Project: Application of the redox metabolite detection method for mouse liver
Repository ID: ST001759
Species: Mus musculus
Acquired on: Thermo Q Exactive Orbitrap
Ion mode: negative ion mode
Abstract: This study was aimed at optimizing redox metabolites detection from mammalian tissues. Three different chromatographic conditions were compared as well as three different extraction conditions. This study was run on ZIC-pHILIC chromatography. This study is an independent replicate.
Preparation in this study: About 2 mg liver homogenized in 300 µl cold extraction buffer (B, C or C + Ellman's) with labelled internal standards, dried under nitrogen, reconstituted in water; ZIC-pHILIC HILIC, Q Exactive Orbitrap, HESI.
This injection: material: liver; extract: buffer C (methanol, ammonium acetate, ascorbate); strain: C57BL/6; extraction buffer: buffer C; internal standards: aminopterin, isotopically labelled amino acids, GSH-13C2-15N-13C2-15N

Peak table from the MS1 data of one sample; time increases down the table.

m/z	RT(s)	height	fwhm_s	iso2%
471.312	129	1.3e5	16	-
431.218	129	5.9e4	14	-
151.040	130	1.1e5	309	-
464.278	130	8.7e4	12	-
468.250	130	8.5e4	12	-
461.267	130	5.3e4	12	-
183.103	130	5.0e4	63	-
602.310	130	4.7e4	9	-
180.019	130	4.6e4	15	-
232.925	130	4.1e4	7	-
379.141	130	4.1e4	8	-
117.056	130	4.0e4	7	-
167.038	130	3.7e4	9	-
151.077	130	3.0e4	10	-
122.033	130	2.9e4	6	-
315.175	130	2.8e4	3	-
83.025	130	2.6e4	22	-
337.039	130	2.5e4	12	-
823.585	130	2.4e4	6	-
251.096	130	2.4e4	6	-
487.344	130	2.4e4	12	-
439.273	130	2.3e4	10	-
283.191	130	2.2e4	4	-
587.366	131	2.8e4	18	-
485.291	131	2.7e4	20	-
200.129	131	2.0e5	10	-
395.054	131	9.8e4	10	-
166.041	131	5.1e4	13	-
149.010	131	4.5e4	22	-
254.140	131	4.4e4	9	-
363.218	131	3.9e4	20	-
122.036	131	3.7e4	9	-
457.332	131	3.5e4	15	-
423.252	131	2.9e4	6	-
542.346	131	2.9e4	15	-
571.346	131	2.8e4	9	-
873.609	131	2.8e4	7	-
287.198	131	2.5e4	4	-
233.075	133	8.2e4	11	-
364.180	133	4.0e4	7	-
